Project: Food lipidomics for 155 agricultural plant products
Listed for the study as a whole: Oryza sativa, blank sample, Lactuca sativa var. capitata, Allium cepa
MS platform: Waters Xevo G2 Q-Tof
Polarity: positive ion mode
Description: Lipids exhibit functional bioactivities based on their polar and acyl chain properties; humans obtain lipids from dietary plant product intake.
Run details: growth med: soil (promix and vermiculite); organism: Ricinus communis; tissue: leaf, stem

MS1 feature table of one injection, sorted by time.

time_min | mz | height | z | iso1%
8.57 | 925.5874 | 1.1e3 | - | -
8.57 | 943.8567 | 8.3e2 | - | -
8.59 | 687.6413 | 8.8e2 | - | -
8.59 | 914.8107 | 8.8e2 | - | -
8.59 | 1017.8872 | 5.8e2 | - | -
8.59 | 966.8540 | 5.1e2 | - | -
8.59 | 338.3419 | 3.0e2 | - | -
8.61 | 369.3454 | 1.3e3 | - | -
8.61 | 905.7501 | 1.1e3 | - | -
8.61 | 190.9577 | 8.0e2 | - | -
8.61 | 693.6190 | 8.0e2 | - | -
8.61 | 970.8993 | 5.3e2 | - | -
8.61 | 714.5116 | 5.0e2 | - | -
8.61 | 781.4796 | 4.4e2 | - | -
8.61 | 759.5831 | 2.8e2 | - | -
8.63 | 710.6852 | 1.3e3 | 1 | 58
8.63 | 872.5785 | 9.8e2 | - | -
8.63 | 1363.2057 | 9.3e2 | - | -
8.63 | 682.6420 | 9.1e2 | - | -
8.63 | 1076.9251 | 3.5e2 | - | -
8.63 | 688.5036 | 3.2e2 | - | -
8.66 | 905.7299 | 8.8e2 | - | -
8.66 | 709.5797 | 8.1e2 | - | -
8.66 | 929.8460 | 6.9e2 | - | -
8.66 | 766.6527 | 6.4e2 | - | -
8.66 | 986.8834 | 6.4e2 | - | -
8.66 | 279.1573 | 4.8e2 | - | -
8.66 | 149.9373 | 4.6e2 | - | -
8.66 | 893.5389 | 4.5e2 | - | -
8.66 | 731.6375 | 4.2e2 | - | -
8.66 | 163.1466 | 4.0e2 | - | -
8.66 | 719.6497 | 3.6e2 | - | -
8.66 | 257.2257 | 2.9e2 | - | -
8.69 | 928.8253 | 1.5e3 | - | -
8.69 | 732.6567 | 1.1e3 | - | -
8.69 | 147.9320 | 1.0e3 | - | -
8.69 | 191.1793 | 7.5e2 | - | -
8.69 | 733.6702 | 6.5e2 | - | -
8.69 | 758.5672 | 5.7e2 | - | -
8.69 | 217.1985 | 4.5e2 | - | -
8.69 | 1012.7229 | 3.4e2 | - | -
8.71 | 203.1785 | 9.2e2 | - | -
8.71 | 171.1543 | 3.6e2 | - | -
8.71 | 142.1217 | 2.9e2 | - | -
8.73 | 746.6883 | 1.2e3 | - | -
8.73 | 537.4555 | 6.8e2 | - | -
8.73 | 231.2095 | 5.4e2 | - | -
8.73 | 1011.9152 | 5.1e2 | - | -
8.73 | 167.0335 | 3.9e2 | - | -
8.73 | 734.6846 | 2.9e2 | - | -
8.75 | 205.1959 | 3.8e2 | - | -
8.75 | 971.8920 | 7.0e2 | - | -
8.75 | 888.7718 | 5.2e2 | - | -
8.75 | 745.6585 | 5.0e2 | - | -
8.75 | 979.8528 | 4.4e2 | 1 | 95
8.75 | 760.5917 | 4.0e2 | - | -
8.75 | 750.6948 | 3.9e2 | - | -
8.75 | 778.5485 | 2.8e2 | - | -
8.76 | 866.8237 | 8.5e2 | - | -
8.76 | 867.8163 | 5.4e2 | - | -
8.76 | 183.1484 | 4.3e2 | - | -
8.76 | 151.1238 | 4.1e2 | - | -
8.77 | 888.7973 | 1.4e3 | 1 | 48
8.77 | 747.6789 | 1.0e3 | - | -
8.77 | 1012.9182 | 5.8e2 | - | -
8.77 | 829.7266 | 5.0e2 | - | -
8.77 | 965.8312 | 4.8e2 | - | -
8.77 | 392.2793 | 4.8e2 | - | -
8.77 | 972.9127 | 4.4e2 | - | -
8.77 | 1026.9251 | 4.3e2 | - | -
8.77 | 688.4825 | 4.3e2 | - | -
8.77 | 888.8144 | 1.2e3 | - | -
8.77 | 889.7940 | 7.6e2 | - | -
8.77 | 207.1567 | 7.5e2 | - | -
8.77 | 683.5806 | 6.7e2 | - | -
8.77 | 661.6040 | 5.0e2 | - | -
8.77 | 748.6994 | 4.6e2 | - | -
8.77 | 750.7294 | 3.9e2 | - | -
8.77 | 1061.9548 | 3.6e2 | - | -
8.79 | 871.5761 | 1.4e3 | 1 | 56
8.79 | 720.6507 | 9.8e2 | - | -
8.79 | 149.1353 | 4.1e2 | - | -
8.79 | 128.1061 | 4.0e2 | - | -
8.80 | 864.8065 | 5.3e2 | - | -
8.80 | 941.8525 | 4.6e2 | - | -
8.80 | 893.5280 | 4.1e2 | - | -
8.80 | 125.1076 | 4.1e2 | - | -
8.80 | 894.7977 | 4.0e2 | - | -
8.80 | 1341.2008 | 3.1e2 | - | -
8.81 | 968.8530 | 7.6e2 | - | -
8.81 | 1365.2135 | 4.8e2 | 1 | 80
8.81 | 661.5899 | 4.0e2 | - | -
8.83 | 893.8257 | 1.2e3 | - | -
8.83 | 190.9535 | 7.3e2 | - | -
8.83 | 855.7330 | 7.2e2 | - | -
8.83 | 920.8268 | 5.6e2 | 1 | 52
8.83 | 1353.2157 | 5.3e2 | - | -
8.83 | 1379.2104 | 4.9e2 | - | -
8.83 | 965.8111 | 4.3e2 | - | -
8.83 | 118.0840 | 3.1e2 | - | -
8.85 | 687.6000 | 1.1e3 | 1 | 63
8.85 | 854.7938 | 7.2e2 | - | -
8.85 | 758.5813 | 4.3e2 | - | -
8.86 | 255.2147 | 1.8e3 | - | -
8.86 | 149.9346 | 8.3e2 | - | -
8.86 | 970.8674 | 8.2e2 | - | -
8.86 | 707.6506 | 7.0e2 | - | -
8.86 | 1363.2175 | 6.8e2 | - | -
8.86 | 392.2973 | 5.5e2 | - | -
8.86 | 256.2179 | 5.5e2 | - | -
8.88 | 791.7456 | 1.2e3 | - | -
8.88 | 881.7457 | 7.8e2 | - | -
8.88 | 1377.1968 | 6.2e2 | - | -
8.88 | 914.8001 | 5.3e2 | - | -
8.88 | 700.6737 | 4.4e2 | - | -
8.88 | 890.8090 | 4.1e2 | - | -
8.88 | 745.6404 | 3.3e2 | - | -
8.88 | 733.6371 | 3.2e2 | - | -
8.89 | 914.8135 | 6.6e2 | 1 | 70
8.91 | 918.8229 | 1.7e3 | 1 | 69
8.91 | 1010.9223 | 5.4e2 | - | -
8.91 | 167.0356 | 4.9e2 | - | -
8.91 | 992.8858 | 3.8e2 | - | -
8.91 | 947.8503 | 3.1e2 | - | -
8.91 | 873.5807 | 2.9e2 | - | -
8.93 | 690.5009 | 8.6e2 | - | -
8.93 | 1393.2425 | 7.4e2 | 1 | 102
8.93 | 946.8334 | 6.1e2 | - | -
8.93 | 680.6113 | 4.6e2 | - | -
8.93 | 666.6137 | 4.5e2 | - | -
8.93 | 839.7890 | 3.7e2 | - | -
8.93 | 766.6723 | 3.3e2 | - | -
8.93 | 972.8851 | 3.0e2 | - | -
8.93 | 882.7785 | 2.9e2 | - | -
8.95 | 783.5023 | 1.8e3 | - | -
8.95 | 675.6005 | 1.7e3 | 1 | 70
8.95 | 781.5019 | 1.1e3 | - | -
8.95 | 944.8440 | 1.0e3 | - | -
8.95 | 1373.1927 | 8.5e2 | - | -
8.95 | 907.7854 | 6.8e2 | - | -
8.95 | 299.2725 | 4.7e2 | - | -
8.95 | 217.1937 | 3.8e2 | - | -
8.95 | 285.2536 | 3.4e2 | - | -
8.98 | 721.6725 | 7.8e2 | - | -
8.98 | 667.6112 | 6.0e2 | - | -
8.98 | 916.8152 | 5.5e2 | - | -
8.98 | 993.8641 | 5.4e2 | - | -
8.98 | 207.1562 | 2.8e2 | - | -
9.00 | 733.6590 | 1.7e3 | - | -
9.00 | 735.6869 | 1.3e3 | - | -
9.00 | 713.5631 | 9.2e2 | - | -
9.00 | 694.5636 | 6.7e2 | - | -
9.00 | 714.5092 | 4.7e2 | - | -
9.00 | 257.2262 | 3.7e2 | - | -
9.00 | 880.7923 | 3.4e2 | - | -
9.03 | 864.7922 | 1.2e3 | 1 | 44
9.03 | 692.5182 | 5.9e2 | - | -
9.03 | 735.6586 | 5.7e2 | - | -
9.03 | 714.4885 | 3.9e2 | - | -
9.04 | 1381.2340 | 8.6e2 | - | -
9.04 | 954.8522 | 6.0e2 | - | -
9.04 | 893.5381 | 5.5e2 | - | -
9.04 | 151.1268 | 4.5e2 | - | -
9.04 | 716.5094 | 3.9e2 | - | -
9.04 | 840.7869 | 3.9e2 | - | -
9.04 | 832.7772 | 3.6e2 | - | -
9.04 | 537.4532 | 3.2e2 | - | -
9.04 | 780.5606 | 2.9e2 | - | -
9.05 | 940.8291 | 1.6e3 | - | -
9.05 | 941.8523 | 1.2e3 | - | -
9.05 | 171.1493 | 6.5e2 | - | -
9.05 | 838.7709 | 6.5e2 | - | -
9.05 | 699.5867 | 5.4e2 | - | -
9.05 | 790.7489 | 4.7e2 | - | -
9.05 | 930.8413 | 4.6e2 | - | -
9.05 | 942.8397 | 4.3e2 | - | -
9.05 | 971.8968 | 3.6e2 | - | -
9.05 | 338.3452 | 3.2e2 | - | -
9.05 | 695.4651 | 2.9e2 | - | -
9.07 | 1382.2629 | 7.3e2 | 1 | 58
9.07 | 945.8691 | 4.7e2 | - | -
9.07 | 129.1031 | 4.2e2 | - | -
9.07 | 689.6205 | 3.4e2 | - | -
9.08 | 749.6882 | 5.7e2 | - | -
9.08 | 1022.8901 | 2.9e2 | - | -
9.09 | 747.6811 | 1.0e3 | - | -
9.09 | 864.8224 | 6.1e2 | - | -
9.10 | 170.1297 | 1.3e3 | - | -
9.10 | 940.8118 | 1.0e3 | - | -
9.10 | 688.4860 | 6.2e2 | - | -
9.10 | 125.1066 | 5.7e2 | - | -
9.10 | 219.1717 | 3.4e2 | - | -
9.10 | 891.8344 | 3.2e2 | - | -
9.10 | 822.7382 | 3.1e2 | - | -
9.11 | 1011.9246 | 1.1e3 | - | -
9.11 | 114.0924 | 4.4e2 | - | -
9.11 | 891.8105 | 3.5e2 | - | -
9.11 | 151.1213 | 3.3e2 | - | -
9.11 | 760.5792 | 2.9e2 | - | -
9.11 | 904.8152 | 1.7e3 | - | -
